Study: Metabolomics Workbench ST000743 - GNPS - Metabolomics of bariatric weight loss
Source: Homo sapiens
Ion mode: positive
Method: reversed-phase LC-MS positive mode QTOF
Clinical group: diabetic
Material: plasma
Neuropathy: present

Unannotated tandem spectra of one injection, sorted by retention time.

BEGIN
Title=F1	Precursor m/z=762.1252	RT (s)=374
m/z	relative abundance
184.0727	100
185.0752	40
186.0769	31
187.0795	6
124.9989	4
END

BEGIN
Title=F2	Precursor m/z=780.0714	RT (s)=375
m/z	relative abundance
759.5753	100
758.5710	67
184.0725	45
760.5735	44
721.4759	44
597.4851	35
575.4993	9
185.0753	5
146.9798	4
END

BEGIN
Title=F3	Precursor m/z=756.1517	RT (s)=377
m/z	relative abundance
184.0720	100
185.0744	5
END

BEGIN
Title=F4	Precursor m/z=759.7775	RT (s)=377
m/z	relative abundance
184.0723	100
185.0747	40
757.1535	20
124.9996	11
184.9609	6
497.3433	5
184.8565	5
86.0975	5
496.3395	4
576.5070	3
END

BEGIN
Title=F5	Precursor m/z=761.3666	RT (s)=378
m/z	relative abundance
184.0731	100
185.0760	43
186.0773	33
187.0784	5
759.1532	5
END

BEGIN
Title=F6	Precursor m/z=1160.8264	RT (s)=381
m/z	relative abundance
1160.8231	100
758.5673	36
780.5459	23
781.5514	21
784.5779	19
808.5704	17
780.5754	17
759.5648	16
804.5595	15
782.5525	11
184.0711	10
781.5870	9
758.6025	8
782.5913	8
783.5400	7
720.5579	6
805.5634	6
785.6024	6
759.5893	5
784.6189	5
808.6171	4
753.5845	4
END

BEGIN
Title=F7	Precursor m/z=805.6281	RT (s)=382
m/z	relative abundance
747.5711	100
784.5850	92
785.5865	88
184.0737	65
746.4812	42
622.4857	38
780.5507	13
746.5598	8
621.4855	6
600.5165	5
185.0753	4
721.4814	4
758.5705	3
745.4893	3
782.5683	3
END

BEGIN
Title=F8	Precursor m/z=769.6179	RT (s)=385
m/z	relative abundance
580.5397	100
752.5504	12
579.5336	10
184.0725	10
628.5316	6
END

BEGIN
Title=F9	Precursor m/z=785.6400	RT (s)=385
m/z	relative abundance
184.0725	100
185.0749	41
783.0873	20
124.9997	9
184.9619	5
86.0974	4
497.3442	3
END

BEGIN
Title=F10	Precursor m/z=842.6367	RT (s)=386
m/z	relative abundance
784.5859	100
842.6353	25
184.0727	11
END

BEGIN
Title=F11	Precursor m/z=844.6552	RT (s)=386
m/z	relative abundance
786.5928	100
785.5963	11
184.0734	9
END

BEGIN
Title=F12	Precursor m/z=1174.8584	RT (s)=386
m/z	relative abundance
784.5782	100
807.5648	54
806.5661	53
1174.8499	50
780.5453	33
785.5873	33
758.5598	30
781.5647	10
759.5704	9
780.5865	9
747.5055	9
624.5045	6
806.6069	5
184.0686	3
END

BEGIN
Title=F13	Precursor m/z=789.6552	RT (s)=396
m/z	relative abundance
731.6088	100
730.4880	82
184.0726	82
784.5849	13
606.4840	8
772.5817	8
648.4952	7
729.4870	7
606.5142	5
771.6105	5
623.4854	4
604.5489	4
185.0787	4
731.4866	4
771.6497	4
186.0737	3
746.4680	3
729.4606	3
END

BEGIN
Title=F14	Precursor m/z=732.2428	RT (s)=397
m/z	relative abundance
184.0725	100
185.0749	15
714.5997	4
END

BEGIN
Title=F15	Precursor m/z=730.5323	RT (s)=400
m/z	relative abundance
589.5171	100
184.0739	20
END

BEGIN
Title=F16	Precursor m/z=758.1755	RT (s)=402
m/z	relative abundance
184.0728	100
185.0766	6
END

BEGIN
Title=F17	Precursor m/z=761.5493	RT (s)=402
m/z	relative abundance
184.0727	100
185.0751	41
759.1636	21
124.9998	11
184.9623	6
497.3454	5
86.0971	5
184.8564	5
496.3401	4
578.5211	3
END

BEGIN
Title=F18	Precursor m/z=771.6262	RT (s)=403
m/z	relative abundance
184.0735	100
760.5880	79
185.0758	14
723.4955	9
599.5012	7
761.5910	3
769.1381	3
END

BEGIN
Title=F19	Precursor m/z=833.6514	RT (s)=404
m/z	relative abundance
833.6483	100
184.0733	34
760.5847	6
774.5127	6
650.5289	2
810.6097	2
831.9207	1
794.5966	1
831.9708	1
650.5035	1
END

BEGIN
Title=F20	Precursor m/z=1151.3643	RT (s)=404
m/z	relative abundance
782.5703	100
760.5867	89
1151.3640	40
783.5771	12
184.0724	8
761.5988	7
723.4777	5
END

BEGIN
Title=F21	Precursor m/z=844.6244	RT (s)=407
m/z	relative abundance
844.6262	100
786.6011	91
184.0724	18
835.6053	4
836.6073	4
834.6070	3
END

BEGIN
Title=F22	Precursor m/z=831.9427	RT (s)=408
m/z	relative abundance
773.5128	100
649.5156	79
811.6035	62
810.6069	55
184.0734	41
772.5625	20
812.6112	18
648.5801	9
185.0768	5
627.5337	4
489.2379	3
END

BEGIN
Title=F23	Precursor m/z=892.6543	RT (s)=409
m/z	relative abundance
834.6007	100
892.6491	22
184.0717	7
END

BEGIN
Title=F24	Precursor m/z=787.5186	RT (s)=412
m/z	relative abundance
184.0722	100
185.0746	38
785.0957	20
124.9993	11
525.3759	6
184.9615	6
86.0971	4
184.8558	4
END

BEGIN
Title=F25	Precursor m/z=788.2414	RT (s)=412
m/z	relative abundance
184.0725	100
185.0754	33
186.0767	10
124.9991	5
786.0866	3
END

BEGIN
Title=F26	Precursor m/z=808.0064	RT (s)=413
m/z	relative abundance
787.6044	100
786.6035	73
749.5119	61
184.0726	56
625.5203	47
788.6154	39
603.5321	10
146.9821	5
185.0750	5
651.5368	4
END

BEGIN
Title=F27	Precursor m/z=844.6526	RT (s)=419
m/z	relative abundance
786.6024	100
844.6511	27
184.0734	10
END

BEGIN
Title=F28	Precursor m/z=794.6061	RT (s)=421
m/z	relative abundance
794.5980	100
653.5504	43
184.0727	16
END

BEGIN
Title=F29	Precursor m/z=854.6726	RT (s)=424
m/z	relative abundance
796.6230	100
184.0727	11
END

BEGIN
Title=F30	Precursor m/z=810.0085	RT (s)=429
m/z	relative abundance
184.0725	100
750.5727	16
784.5781	11
626.5729	11
807.6285	7
785.5995	5
185.0780	3
END

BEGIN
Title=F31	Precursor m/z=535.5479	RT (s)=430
m/z	relative abundance
265.2713	100
264.2682	93
517.5154	23
283.2820	12
282.2798	11
505.5235	9
253.2735	8
252.2653	8
271.2797	4
END

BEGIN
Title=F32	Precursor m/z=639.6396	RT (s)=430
m/z	relative abundance
622.3102	100
88.1141	69
510.1745	59
566.2356	31
312.3045	31
552.5360	31
534.5520	30
311.3004	26
284.2736	22
637.5852	22
264.2727	21
283.2638	16
622.3345	16
534.5031	15
534.5308	10
END

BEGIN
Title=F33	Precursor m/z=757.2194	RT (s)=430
m/z	relative abundance
184.0733	100
616.5473	20
615.5598	15
185.0783	8
125.0008	3
END

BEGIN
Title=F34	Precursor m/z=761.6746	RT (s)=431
m/z	relative abundance
184.0730	100
185.0760	34
186.0773	12
743.6317	6
759.2227	3
END

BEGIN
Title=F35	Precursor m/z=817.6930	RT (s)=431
m/z	relative abundance
759.6383	100
184.0733	53
758.5148	12
761.5874	7
465.3428	6
799.6666	4
END

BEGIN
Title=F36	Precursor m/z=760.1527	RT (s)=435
m/z	relative abundance
184.0724	100
185.0755	8
END

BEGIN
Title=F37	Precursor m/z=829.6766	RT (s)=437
m/z	relative abundance
829.6774	100
184.0725	18
386.2765	5
385.2712	4
771.6087	3
444.3202	2
688.5706	2
445.3228	2
793.6737	1
728.5515	1
185.0742	1
811.6624	1
END

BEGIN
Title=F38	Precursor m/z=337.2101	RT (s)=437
m/z	relative abundance
59.0628	100
337.2123	44
279.0935	4
END

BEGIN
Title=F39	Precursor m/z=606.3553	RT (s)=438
m/z	relative abundance
279.1153	100
336.1816	90
280.1187	85
335.1783	68
272.2096	41
223.0526	37
550.2579	35
271.2062	33
494.1952	21
224.0557	20
297.1258	17
215.1436	16
298.1281	15
343.0859	13
216.1467	12
604.3895	11
344.0916	10
241.0624	10
438.1309	8
361.0974	8
493.1933	7
243.1756	7
END

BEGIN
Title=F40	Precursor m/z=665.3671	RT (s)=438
m/z	relative abundance
623.3261	100
605.3190	88
567.2647	47
665.3738	47
511.1971	15
361.0958	10
215.1428	10
279.1090	9
648.5551	8
335.1791	7
271.2005	7
630.5389	6
297.1286	5
159.0796	5
549.2609	5
259.0736	5
335.1685	4
241.0602	4
215.0791	4
353.1891	3
417.1520	3
END

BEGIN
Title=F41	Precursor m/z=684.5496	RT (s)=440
m/z	relative abundance
684.5576	100
667.5300	42
363.2868	27
649.5076	16
337.2785	9
339.2910	7
439.3354	6
361.2700	5
509.4707	5
387.2837	4
311.2484	3
624.3278	3
313.2511	2
624.3619	2
311.2645	2
453.3768	2
429.0625	2
387.3093	2
649.5503	2
355.0611	2
425.3357	1
467.3781	1
END

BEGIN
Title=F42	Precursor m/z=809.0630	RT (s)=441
m/z	relative abundance
749.5637	100
625.5708	91
184.0710	82
750.5598	29
748.5639	22
788.6102	15
624.5776	15
751.5352	14
784.5751	13
750.5892	12
580.5324	11
750.5062	11
749.4884	10
789.6146	9
507.3576	9
626.5916	8
185.0814	8
627.5325	8
667.5767	7
605.5447	7
628.5693	6
783.6492	6
END

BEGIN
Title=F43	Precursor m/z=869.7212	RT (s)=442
m/z	relative abundance
811.6652	100
869.7104	20
184.0728	13
811.5912	10
END

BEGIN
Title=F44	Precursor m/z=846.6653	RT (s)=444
m/z	relative abundance
788.6185	100
846.6531	56
184.0733	13
END

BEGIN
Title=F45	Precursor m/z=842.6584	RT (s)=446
m/z	relative abundance
842.6522	100
784.5872	22
786.6037	19
184.0727	8
783.5320	5
659.5461	1
END

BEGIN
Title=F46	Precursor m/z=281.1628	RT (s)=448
m/z	relative abundance
151.0275	100
150.0261	78
149.0228	55
281.1655	26
207.0915	20
206.0923	11
205.0858	5
121.0288	5
122.0320	3
END

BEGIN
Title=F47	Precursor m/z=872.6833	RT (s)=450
m/z	relative abundance
814.6344	100
184.0734	13
END

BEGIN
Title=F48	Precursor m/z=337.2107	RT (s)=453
m/z	relative abundance
59.0626	100
337.2124	47
279.0876	7
279.1075	5
109.0996	3
END

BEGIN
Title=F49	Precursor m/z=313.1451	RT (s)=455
m/z	relative abundance
149.0219	100
313.1489	62
91.0546	59
205.0848	38
239.0731	10
65.0406	6
109.1025	5
57.0714	5
69.0697	4
121.0327	4
257.2565	3
END

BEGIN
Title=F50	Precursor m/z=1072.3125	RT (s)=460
m/z	relative abundance
1072.3163	100
429.0833	13
355.0726	11
445.1287	10
371.0974	10
281.0478	7
1037.2888	5
503.1060	5
1037.2518	5
341.0171	3
519.1578	3
664.4458	2
223.0666	1
815.2311	1
503.1216	1
END

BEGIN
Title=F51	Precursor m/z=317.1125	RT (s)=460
m/z	relative abundance
317.1122	100
256.9646	34
258.2487	3
END

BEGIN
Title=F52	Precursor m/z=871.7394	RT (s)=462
m/z	relative abundance
813.6846	100
871.7382	19
184.0731	15
END

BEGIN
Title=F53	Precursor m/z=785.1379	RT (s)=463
m/z	relative abundance
184.0733	100
782.5665	9
602.5048	8
601.5223	8
125.0013	7
END

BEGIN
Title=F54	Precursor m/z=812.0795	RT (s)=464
m/z	relative abundance
184.0729	100
809.6563	80
787.6689	52
752.5817	48
788.6819	25
626.5829	23
628.5869	22
751.5952	19
788.6570	18
776.5810	18
752.6119	16
627.5853	14
750.5649	13
777.6090	10
652.5988	9
653.6121	8
751.5508	7
185.0719	6
750.5953	6
753.5165	6
629.5995	5
776.6375	5
END

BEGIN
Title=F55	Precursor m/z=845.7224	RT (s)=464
m/z	relative abundance
787.6717	100
845.7230	18
184.0732	16
END

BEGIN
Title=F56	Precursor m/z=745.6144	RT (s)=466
m/z	relative abundance
745.6180	100
604.6039	75
586.5924	22
727.6077	10
684.5623	4
264.2686	4
604.5334	3
184.0711	3
END

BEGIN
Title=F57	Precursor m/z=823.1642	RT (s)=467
m/z	relative abundance
810.6534	100
809.6517	97
823.1584	63
184.0731	37
750.5803	24
776.5957	22
777.5908	18
626.5828	11
652.6023	11
653.6061	9
751.5775	9
627.5888	7
751.6061	6
764.5866	5
777.6320	4
811.6656	4
END

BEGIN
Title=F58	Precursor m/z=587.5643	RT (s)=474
m/z	relative abundance
552.5051	100
314.2777	28
313.2745	27
570.5229	9
END

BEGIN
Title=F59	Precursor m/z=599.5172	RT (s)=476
m/z	relative abundance
599.5125	100
59.0640	13
582.5095	5
209.0802	2
END

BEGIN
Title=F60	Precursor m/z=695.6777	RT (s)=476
m/z	relative abundance
580.5365	100
695.6863	56
637.6154	6
678.5164	4
59.0618	3
END

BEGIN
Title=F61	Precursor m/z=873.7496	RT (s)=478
m/z	relative abundance
815.6935	100
814.5822	31
873.7546	13
184.0724	10
690.5834	5
814.6863	3
END

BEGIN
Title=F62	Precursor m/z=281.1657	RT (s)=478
m/z	relative abundance
151.0278	100
150.0260	82
149.0233	51
281.1641	23
207.0903	18
206.0889	8
121.0286	3
END

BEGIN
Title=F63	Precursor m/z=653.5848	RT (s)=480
m/z	relative abundance
653.5894	100
59.0621	21
635.6072	5
576.5720	2
548.4683	2
88.1128	2
618.5599	1
410.3354	1
END
